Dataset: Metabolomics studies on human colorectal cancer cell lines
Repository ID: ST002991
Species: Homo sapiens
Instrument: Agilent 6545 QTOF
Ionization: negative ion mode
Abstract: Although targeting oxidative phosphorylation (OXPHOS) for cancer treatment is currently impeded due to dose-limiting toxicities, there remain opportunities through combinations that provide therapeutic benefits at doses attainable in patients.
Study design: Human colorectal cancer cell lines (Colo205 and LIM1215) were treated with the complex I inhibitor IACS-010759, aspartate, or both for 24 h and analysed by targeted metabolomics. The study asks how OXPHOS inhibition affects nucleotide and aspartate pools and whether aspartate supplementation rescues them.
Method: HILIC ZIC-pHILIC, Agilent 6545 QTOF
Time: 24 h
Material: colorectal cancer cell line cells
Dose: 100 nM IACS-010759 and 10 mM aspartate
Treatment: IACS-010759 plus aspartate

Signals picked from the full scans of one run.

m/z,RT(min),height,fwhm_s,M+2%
418.099,26.18,3.7e3,14,-
466.891,26.22,5.6e3,28,-
670.095,26.22,2.8e3,106,-
96.960,26.23,7.9e3,107,-
268.993,26.23,3.5e3,123,-
426.102,26.24,2.3e3,11,-
326.035,26.25,4.4e3,12,-
249.994,26.26,5.2e3,85,-
326.052,26.26,2.8e3,6,-
389.914,26.27,3.3e3,11,-
232.930,26.28,7.7e3,24,-
238.980,26.31,2.3e3,11,-
174.960,26.32,2.4e3,5,-
273.885,26.34,3.1e3,32,-
589.881,26.34,2.3e3,5,-
198.960,26.35,1.1e4,62,-
492.864,26.35,2.9e3,112,-
156.945,26.35,2.3e3,50,-
336.901,26.36,3.6e3,6,-
242.979,26.36,2.5e3,8,-
666.830,26.37,5.2e3,109,-
197.963,26.37,3.3e3,13,-
509.878,26.38,2.9e3,83,-
269.012,26.38,2.5e3,52,-
373.104,26.38,2.2e3,54,-
198.954,26.40,1.1e4,14,-
434.122,26.41,2.9e3,7,-
512.874,26.41,2.3e3,64,-
254.018,26.41,2.2e3,37,-
590.852,26.42,4.2e3,101,-
326.031,26.44,4.6e3,10,-
570.842,26.44,4.0e3,106,-
511.876,26.44,2.8e3,89,-
171.012,26.44,2.2e3,5,-
418.099,26.45,4.2e3,5,-
274.912,26.45,2.8e3,11,-
330.944,26.48,2.3e3,8,-
544.871,26.48,2.3e3,10,-
342.025,26.49,3.9e3,184,-
487.902,26.49,2.6e3,8,-
304.039,26.49,2.5e3,39,-
268.029,26.50,2.6e3,91,-
587.856,26.51,3.5e3,102,-
434.123,26.51,3.2e3,9,-
197.958,26.52,3.6e3,20,-
390.912,26.52,3.0e3,11,-
437.089,26.52,2.8e3,33,-
526.077,26.52,2.6e3,5,-
197.972,26.52,2.4e3,11,-
436.109,26.53,7.1e3,5,-
426.101,26.53,2.5e3,3,-
232.929,26.54,8.5e3,7,-
326.035,26.54,5.2e3,5,-
257.926,26.54,2.5e3,22,-
304.045,26.54,2.3e3,7,-
198.968,26.57,7.5e3,14,-
467.892,26.57,2.2e3,33,-
634.073,26.58,3.1e3,74,-
326.051,26.58,2.4e3,3,-
565.854,26.58,2.3e3,42,-
326.030,26.59,4.7e3,3,-
197.963,26.59,3.1e3,7,-
242.979,26.59,2.3e3,25,-
512.874,26.59,2.3e3,60,-
209.028,26.60,2.4e3,20,-
342.047,26.62,2.5e3,33,-
335.038,26.63,4.9e3,10,-
344.063,26.63,4.7e3,16,-
389.914,26.64,3.7e3,14,-
330.923,26.64,3.4e3,44,-
189.047,26.64,2.3e3,22,-
326.035,26.66,5.1e3,4,-
652.085,26.66,3.0e3,128,-
666.856,26.66,2.6e3,5,-
426.580,26.66,2.6e3,17,-
303.544,26.67,3.0e3,55,-
622.822,26.67,2.3e3,96,-
526.072,26.70,2.5e3,25,-
347.126,26.71,2.6e3,14,-
544.871,26.73,2.5e3,13,-
391.093,26.75,3.4e3,61,-
257.924,26.75,2.6e3,6,-
418.100,26.76,4.2e3,15,-
198.954,26.77,1.0e4,14,-
436.110,26.77,7.1e3,11,-
437.090,26.77,3.7e3,97,-
525.573,26.78,2.5e3,60,-
335.042,26.79,4.3e3,14,-
254.018,26.79,2.6e3,10,-
426.579,26.79,2.5e3,18,-
313.052,26.80,2.2e3,5,-
391.096,26.81,3.0e3,3,-
426.101,26.81,2.9e3,3,-
467.893,26.82,2.3e3,30,-
412.115,26.87,2.3e3,10,-
344.062,26.88,5.0e3,20,-
209.025,26.89,2.4e3,16,-
336.919,26.90,2.3e3,7,-
121.044,26.91,3.3e3,114,-
258.941,26.93,3.7e3,4,-
418.099,26.94,4.0e3,5,-
174.957,26.94,3.2e3,49,-
165.037,26.95,5.6e3,110,-
189.047,26.98,2.7e3,7,-
198.959,27.00,1.0e4,22,-
326.051,27.00,2.9e3,7,-
667.829,27.00,2.4e3,112,-
198.969,27.02,7.0e3,9,-
240.143,27.03,2.6e3,57,-
241.964,27.03,2.5e3,96,-
544.872,27.04,2.6e3,10,-
250.966,27.04,2.3e3,42,-
589.853,27.06,4.6e3,111,-
376.030,27.08,2.4e3,101,-
373.082,27.11,3.8e3,83,-
347.125,27.11,2.8e3,29,-
326.032,27.12,5.7e3,26,-
434.122,27.12,3.9e3,8,-
254.018,27.13,3.5e3,37,-
510.901,27.14,3.4e3,9,-
165.019,27.15,6.2e3,118,-
196.907,27.15,2.8e3,12,-
78.978,27.15,2.3e3,40,-
418.099,27.16,3.9e3,8,-
242.979,27.17,2.6e3,20,-
419.079,27.17,2.4e3,32,-
164.051,27.19,9.2e3,145,-
208.042,27.19,6.4e3,122,-
274.912,27.19,3.0e3,5,-
544.870,27.19,2.5e3,4,-
133.014,27.19,2.5e3,112,-
409.902,27.21,8.2e3,145,-
235.007,27.22,3.3e3,49,-
525.574,27.22,2.3e3,38,-
258.940,27.23,3.9e3,21,-
335.538,27.24,2.5e3,49,-
335.041,27.25,5.8e3,44,-
370.882,27.25,3.8e3,112,-
274.893,27.26,6.4e3,209,-
334.564,27.26,2.9e3,19,-
189.046,27.28,2.9e3,14,-
198.968,27.29,6.8e3,7,-
121.029,27.29,5.6e3,122,-
326.035,27.30,5.5e3,15,-
468.868,27.30,4.6e3,108,-
343.057,27.30,2.4e3,61,-
268.029,27.31,2.6e3,85,-
436.109,27.32,8.6e3,7,-
251.049,27.32,3.6e3,78,-
544.872,27.32,3.0e3,12,-
344.062,27.34,5.1e3,16,-
648.819,27.34,2.8e3,85,-
342.047,27.34,2.5e3,20,-
526.070,27.34,2.3e3,47,-
467.868,27.35,4.7e3,110,-
209.027,27.37,2.9e3,31,-
389.914,27.40,3.5e3,12,-
325.539,27.40,3.3e3,66,-
197.959,27.40,3.3e3,32,-
417.574,27.40,2.4e3,78,-
347.103,27.41,5.0e3,114,-
198.969,27.42,7.2e3,7,-
390.912,27.42,2.8e3,7,-
269.012,27.42,2.3e3,68,-
389.891,27.43,6.5e3,149,-
412.114,27.43,3.2e3,7,-
326.032,27.44,7.1e3,28,-
410.901,27.44,3.9e3,108,-
198.958,27.47,1.0e4,13,-
564.856,27.47,8.3e3,119,-
436.110,27.47,8.1e3,11,-
196.908,27.47,2.3e3,7,-
293.898,27.47,2.2e3,41,-
642.832,27.49,3.1e3,103,-
466.892,27.50,7.8e3,87,-
545.845,27.50,2.3e3,97,-
390.890,27.52,5.9e3,133,-
451.078,27.52,3.9e3,120,-
563.857,27.53,1.0e4,110,-
174.956,27.53,4.3e3,5,-
373.082,27.53,4.1e3,85,-
391.093,27.53,4.0e3,91,-
303.546,27.53,3.5e3,9,-
641.833,27.53,3.2e3,100,-
268.993,27.53,3.1e3,63,-
565.854,27.55,2.9e3,47,-
474.840,27.55,2.4e3,7,-
426.579,27.56,3.7e3,45,-
174.959,27.57,4.9e3,13,-
342.048,27.57,2.3e3,12,-
251.031,27.58,6.3e3,100,-
343.053,27.58,2.3e3,7,-
544.871,27.59,2.9e3,9,-
510.901,27.59,2.4e3,14,-
344.042,27.61,9.9e3,123,-
254.019,27.61,2.8e3,8,-
334.565,27.62,3.1e3,16,-
544.846,27.64,5.6e3,109,-
224.020,27.64,2.9e3,122,-
426.079,27.65,5.9e3,87,-
